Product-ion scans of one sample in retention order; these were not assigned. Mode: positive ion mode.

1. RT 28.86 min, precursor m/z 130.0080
m/e,norm. int.
46.9872,162
55.9329,94
56.0491,149
58.0633,93
60.9860,852
62.9812,219
72.9721,113
73.0634,76
78.9970,208
81.9772,138
86.0987,136
88.9924,999
90.9023,193
116.9990,110

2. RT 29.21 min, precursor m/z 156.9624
m/e,norm. int.
60.9741,42
60.9861,94
61.0098,69
71.0663,42
72.9861,693
74.9306,63
77.0372,42
78.9861,49
88.9927,185
100.9944,46
106.9933,243
116.9764,999
120.9529,57
138.9527,63

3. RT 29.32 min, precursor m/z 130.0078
m/e,norm. int.
46.9867,120
56.9647,114
59.9675,138
60.9865,897
62.9812,333
67.0532,105
67.9735,168
69.0692,180
70.0640,210
72.9364,129
74.9940,102
83.0640,111
88.9936,999
100.9404,120

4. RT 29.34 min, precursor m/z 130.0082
m/e,norm. int.
45.9768,79
56.9641,102
60.9866,478
62.9822,224
68.9344,155
70.0623,148
73.0636,145
78.9962,343
80.9920,139
86.0961,115
88.9922,999
90.9876,132
91.9862,82
116.9879,73

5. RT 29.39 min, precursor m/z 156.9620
m/e,norm. int.
60.9861,103
63.0014,88
67.9747,42
72.9863,782
78.9845,67
79.0206,113
84.9586,38
88.9814,151
88.9955,62
106.9641,50
106.9919,400
116.9772,999
134.9858,71
138.9522,184

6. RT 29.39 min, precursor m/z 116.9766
m/e,norm. int.
55.0510,95
58.9529,113
67.0424,98
68.9346,154
70.0701,142
71.0689,123
72.0798,999
72.9856,101
75.0280,129
76.9803,135
88.9526,274
88.9849,199
89.9537,170
106.9901,110

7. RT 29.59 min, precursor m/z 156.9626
m/e,norm. int.
60.9742,65
60.9862,84
63.0020,220
72.9860,893
77.0374,63
78.9959,88
88.9808,170
88.9933,165
100.9920,80
106.9925,394
111.9649,55
115.9668,69
116.9766,999
138.9530,112

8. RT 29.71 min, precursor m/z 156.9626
m/e,norm. int.
60.9862,139
63.0011,177
72.9858,509
78.9868,78
78.9971,62
79.0211,214
88.9921,112
96.9950,64
100.9951,87
106.9913,239
111.9620,104
116.9769,999
134.9869,70
156.9632,66

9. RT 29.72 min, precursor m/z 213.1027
m/e,norm. int.
72.0797,112
84.9614,107
120.9534,110
125.0484,107
126.0508,97
133.9795,105
143.0636,107
150.9638,152
156.0674,110
169.0764,603
170.0836,593
171.9646,100
194.9526,219
213.1046,999

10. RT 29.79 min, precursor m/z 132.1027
m/e,norm. int.
57.0585,95
60.9845,87
69.0684,85
86.0734,125
86.0957,999
87.1016,101
90.9625,48
90.9884,170
91.9836,90
118.9818,77

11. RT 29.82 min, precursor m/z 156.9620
m/e,norm. int.
60.9858,227
63.0013,182
63.9982,146
72.9863,821
78.9826,118
78.9958,66
79.0211,180
81.9774,61
88.9818,95
96.0921,51
98.9526,57
106.9944,177
116.9767,999
138.9535,112

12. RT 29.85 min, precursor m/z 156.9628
m/e,norm. int.
60.9858,159
63.0004,95
66.0171,65
72.9867,999
78.9837,116
79.0214,79
88.9920,109
103.0557,66
106.9641,69
106.9923,344
115.9693,65
116.9768,909
130.0642,94
138.9533,149

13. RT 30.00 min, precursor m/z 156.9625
m/e,norm. int.
60.9866,98
72.9861,711
78.9844,160
78.9985,99
79.0207,352
88.9789,63
88.9920,172
97.0672,70
106.9926,453
115.9663,70
116.9765,999
125.0033,82
130.0660,82
138.9524,141

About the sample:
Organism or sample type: Pseudomonas aeruginosa
MS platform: timsTOF Pro
Preparation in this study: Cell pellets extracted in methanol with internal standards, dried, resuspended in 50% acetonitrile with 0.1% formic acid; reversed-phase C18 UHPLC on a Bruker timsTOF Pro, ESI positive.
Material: bacterial cell pellet
Medium: LB medium
Strain: isolate MHH17546
Method: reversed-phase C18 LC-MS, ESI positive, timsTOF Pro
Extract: methanol
Time: grown to OD600 about 2
Dataset: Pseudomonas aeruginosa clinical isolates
